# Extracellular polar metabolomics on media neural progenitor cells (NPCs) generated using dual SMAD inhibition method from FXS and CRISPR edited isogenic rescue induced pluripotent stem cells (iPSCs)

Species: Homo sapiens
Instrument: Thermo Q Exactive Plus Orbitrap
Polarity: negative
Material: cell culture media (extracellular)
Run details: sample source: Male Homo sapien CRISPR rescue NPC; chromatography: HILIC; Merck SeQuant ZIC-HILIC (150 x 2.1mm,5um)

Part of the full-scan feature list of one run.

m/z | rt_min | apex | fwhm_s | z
406.736 | 2.46 | 8.2e4 | 13 | -
236.124 | 2.46 | 6.5e4 | 4 | -
162.886 | 2.49 | 3.9e5 | 8 | -
118.889 | 2.49 | 3.9e5 | 6 | -
118.861 | 2.49 | 3.1e5 | 10 | -
220.852 | 2.49 | 2.9e5 | 13 | -
266.089 | 2.49 | 2.2e5 | 8 | -
196.010 | 2.49 | 2.2e5 | 11 | -
97.181 | 2.49 | 1.8e5 | 8 | -
172.990 | 2.49 | 1.4e5 | 7 | -
127.039 | 2.49 | 1.0e5 | 146 | -
534.661 | 2.49 | 8.2e4 | 13 | -
262.819 | 2.49 | 7.9e4 | 13 | -
273.919 | 2.49 | 7.8e4 | 9 | -
694.556 | 2.49 | 6.0e4 | 11 | 1
344.783 | 2.49 | 5.9e4 | 6 | -
118.944 | 2.51 | 4.7e5 | 6 | -
118.891 | 2.51 | 3.0e5 | 7 | -
271.923 | 2.51 | 2.3e5 | 9 | -
512.666 | 2.51 | 2.1e5 | 10 | -
508.672 | 2.51 | 1.8e5 | 11 | 1
156.943 | 2.51 | 1.6e5 | 43 | -
530.667 | 2.51 | 1.0e5 | 11 | -
348.777 | 2.51 | 9.0e4 | 13 | -
108.901 | 2.53 | 4.9e5 | 13 | -
149.046 | 2.53 | 3.0e5 | 7 | -
200.093 | 2.53 | 2.9e5 | 6 | -
110.898 | 2.53 | 2.6e5 | 16 | -
218.855 | 2.53 | 2.2e5 | 14 | -
162.041 | 2.53 | 2.0e5 | 40 | -
94.003 | 2.53 | 1.8e5 | 6 | -
414.836 | 2.53 | 1.6e5 | 16 | -
215.984 | 2.53 | 1.4e5 | 6 | -
178.061 | 2.53 | 1.4e5 | 6 | -
120.019 | 2.53 | 1.3e5 | 6 | -
162.959 | 2.53 | 1.2e5 | 13 | -
140.045 | 2.53 | 1.1e5 | 7 | -
164.045 | 2.53 | 1.1e5 | 7 | -
220.084 | 2.53 | 1.1e5 | 4 | -
220.101 | 2.53 | 7.5e4 | 4 | -
332.786 | 2.53 | 6.7e4 | 4 | -
258.921 | 2.53 | 6.7e4 | 13 | -
238.093 | 2.53 | 6.5e4 | 4 | -
162.886 | 2.56 | 3.4e5 | 10 | -
116.866 | 2.56 | 3.4e5 | 10 | -
118.862 | 2.56 | 3.1e5 | 10 | -
120.896 | 2.56 | 3.1e5 | 14 | -
152.045 | 2.56 | 1.5e5 | 7 | -
514.663 | 2.56 | 1.4e5 | 10 | -
120.858 | 2.56 | 1.3e5 | 17 | -
144.066 | 2.56 | 1.3e5 | 7 | -
346.780 | 2.56 | 1.3e5 | 10 | -
114.055 | 2.56 | 1.3e5 | 41 | -
327.799 | 2.56 | 1.1e5 | 9 | -
160.831 | 2.56 | 1.1e5 | 8 | -
237.992 | 2.56 | 1.1e5 | 10 | -
162.827 | 2.56 | 1.0e5 | 7 | -
224.013 | 2.56 | 9.1e4 | 14 | -
532.664 | 2.56 | 9.0e4 | 13 | -
416.833 | 2.56 | 7.6e4 | 17 | -
260.822 | 2.56 | 7.3e4 | 10 | -
510.669 | 2.58 | 2.6e5 | 10 | -
160.890 | 2.58 | 2.6e5 | 6 | -
118.894 | 2.58 | 2.3e5 | 6 | -
225.897 | 2.58 | 1.2e5 | 16 | -
176.862 | 2.58 | 1.1e5 | 6 | -
174.954 | 2.61 | 4.4e5 | 40 | -
94.992 | 2.61 | 3.0e5 | 30 | -
116.914 | 2.61 | 2.6e5 | 9 | -
116.918 | 2.61 | 2.1e5 | 7 | -
150.001 | 2.61 | 1.7e5 | 9 | -
120.887 | 2.61 | 1.0e5 | 10 | -
92.974 | 2.61 | 7.8e4 | 17 | -
314.220 | 2.61 | 6.5e4 | 4 | -
118.909 | 2.63 | 7.3e5 | 11 | -
116.912 | 2.63 | 7.1e5 | 8 | -
173.957 | 2.63 | 6.2e5 | 41 | -
78.917 | 2.63 | 4.7e5 | 13 | -
336.859 | 2.63 | 3.2e5 | 10 | 1
155.946 | 2.63 | 3.1e5 | 39 | -
412.839 | 2.63 | 1.3e5 | 18 | 1
162.853 | 2.63 | 1.2e5 | 7 | -
149.000 | 2.63 | 1.2e5 | 6 | -
95.012 | 2.63 | 1.1e5 | 33 | -
138.055 | 2.63 | 9.8e4 | 7 | -
172.969 | 2.63 | 7.8e4 | 16 | -
118.008 | 2.63 | 7.6e4 | 17 | -
80.915 | 2.65 | 5.8e5 | 13 | -
133.051 | 2.65 | 5.3e5 | 9 | -
334.862 | 2.65 | 2.6e5 | 18 | -
74.990 | 2.65 | 1.8e5 | 17 | -
106.971 | 2.65 | 9.6e4 | 6 | -
182.029 | 2.65 | 5.9e4 | 14 | -
113.023 | 2.68 | 7.3e5 | 24 | -
142.947 | 2.68 | 4.2e5 | 11 | -
104.974 | 2.68 | 2.1e5 | 11 | -
165.978 | 2.68 | 1.1e5 | 9 | -
74.992 | 2.68 | 8.1e4 | 7 | -
90.970 | 2.68 | 7.8e4 | 6 | -
140.950 | 2.70 | 6.6e5 | 11 | -
137.023 | 2.70 | 1.3e5 | 26 | -
165.066 | 2.70 | 1.1e5 | 27 | -
144.945 | 2.70 | 8.4e4 | 7 | -
154.959 | 2.70 | 7.9e4 | 13 | -
134.006 | 2.72 | 2.0e5 | 21 | -
153.041 | 2.72 | 6.5e4 | 7 | -
181.991 | 2.75 | 5.6e5 | 11 | -
131.070 | 2.75 | 1.8e5 | 24 | -
157.086 | 2.75 | 1.2e5 | 32 | -
109.028 | 2.75 | 9.9e4 | 31 | -
178.072 | 2.75 | 7.4e4 | 7 | -
140.071 | 2.75 | 6.3e4 | 11 | -
127.002 | 2.75 | 5.9e4 | 9 | -
116.070 | 2.77 | 1.9e5 | 175 | -
100.984 | 2.77 | 9.9e4 | 30 | -
149.071 | 2.77 | 7.4e4 | 10 | -
149.054 | 2.77 | 7.2e4 | 6 | -
103.998 | 2.77 | 6.7e4 | 7 | -
185.111 | 2.79 | 1.1e5 | 33 | -
99.044 | 2.79 | 9.1e4 | 29 | -
111.044 | 2.79 | 8.2e4 | 9 | -
170.081 | 2.79 | 6.7e4 | 17 | -
199.098 | 2.82 | 6.7e4 | 6 | -
152.082 | 2.82 | 6.3e4 | 7 | -
96.984 | 2.84 | 9.8e4 | 27 | -
134.972 | 2.84 | 7.8e4 | 13 | -
174.961 | 2.84 | 7.3e4 | 9 | -
137.986 | 2.84 | 6.7e4 | 14 | -
148.039 | 2.84 | 6.5e4 | 9 | -
112.039 | 2.87 | 1.9e5 | 40 | -
139.006 | 2.87 | 1.7e5 | 29 | -
137.939 | 2.87 | 1.6e5 | 34 | -
84.027 | 2.87 | 9.9e4 | 29 | -
79.029 | 2.87 | 8.7e4 | 9 | -
181.071 | 2.87 | 6.2e4 | 7 | -
202.073 | 2.89 | 3.4e5 | 29 | -
160.051 | 2.89 | 3.3e5 | 29 | -
114.018 | 2.89 | 3.3e5 | 32 | -
135.066 | 2.89 | 2.7e5 | 29 | -
119.060 | 2.89 | 2.5e5 | 26 | -
152.045 | 2.89 | 2.5e5 | 29 | -
162.078 | 2.89 | 2.2e5 | 27 | -
156.056 | 2.89 | 2.2e5 | 27 | -
160.062 | 2.89 | 2.1e5 | 29 | -
158.071 | 2.89 | 1.9e5 | 27 | -
151.061 | 2.89 | 1.5e5 | 30 | -
178.061 | 2.89 | 1.5e5 | 23 | -
199.073 | 2.89 | 1.4e5 | 26 | -
158.035 | 2.89 | 1.4e5 | 26 | -
188.093 | 2.89 | 1.4e5 | 29 | -
176.046 | 2.89 | 1.3e5 | 27 | -
218.104 | 2.89 | 1.1e5 | 29 | -
137.046 | 2.89 | 1.0e5 | 26 | -
189.041 | 2.89 | 9.6e4 | 27 | -
134.054 | 2.89 | 9.1e4 | 13 | -
171.077 | 2.89 | 8.3e4 | 13 | -
219.088 | 2.89 | 8.0e4 | 10 | -
160.070 | 2.89 | 7.8e4 | 9 | -
217.084 | 2.89 | 7.3e4 | 7 | -
135.038 | 2.89 | 7.1e4 | 10 | -
240.100 | 2.89 | 6.9e4 | 12 | -
141.029 | 2.89 | 6.8e4 | 13 | -
123.066 | 2.89 | 6.7e4 | 16 | -
82.040 | 2.91 | 6.8e5 | 32 | -
99.019 | 2.91 | 5.6e5 | 24 | -
108.019 | 2.91 | 5.1e5 | 29 | -
110.035 | 2.91 | 4.9e5 | 33 | -
86.023 | 2.91 | 4.4e5 | 26 | -
95.024 | 2.91 | 4.2e5 | 30 | -
177.077 | 2.91 | 4.0e5 | 33 | -
149.046 | 2.91 | 3.8e5 | 29 | -
146.035 | 2.91 | 3.4e5 | 29 | -
97.039 | 2.91 | 2.5e5 | 32 | -
100.945 | 2.91 | 2.3e5 | 7 | -
150.030 | 2.91 | 2.3e5 | 29 | -
123.019 | 2.91 | 2.2e5 | 30 | -
200.057 | 2.91 | 1.8e5 | 29 | -
127.050 | 2.91 | 1.7e5 | 30 | -
155.035 | 2.91 | 1.4e5 | 26 | -
104.024 | 2.91 | 1.4e5 | 10 | -
100.003 | 2.91 | 9.7e4 | 23 | -
126.018 | 2.91 | 9.6e4 | 30 | -
100.998 | 2.91 | 9.5e4 | 14 | -
127.039 | 2.91 | 9.4e4 | 36 | -
96.044 | 2.91 | 8.9e4 | 23 | -
217.072 | 2.91 | 8.7e4 | 22 | -
168.049 | 2.91 | 8.2e4 | 27 | -
187.073 | 2.91 | 8.2e4 | 10 | -
84.019 | 2.91 | 7.6e4 | 6 | -
164.057 | 2.91 | 6.8e4 | 9 | -
124.050 | 2.94 | 6.5e5 | 30 | -
147.067 | 2.94 | 6.3e5 | 29 | -
175.062 | 2.94 | 5.5e5 | 30 | -
144.056 | 2.94 | 5.1e5 | 26 | -
162.066 | 2.94 | 4.8e5 | 27 | -
198.078 | 2.94 | 4.7e5 | 32 | 1
172.062 | 2.94 | 4.3e5 | 29 | -
146.071 | 2.94 | 4.2e5 | 32 | -
173.046 | 2.94 | 3.9e5 | 29 | -
213.089 | 2.94 | 3.8e5 | 27 | -
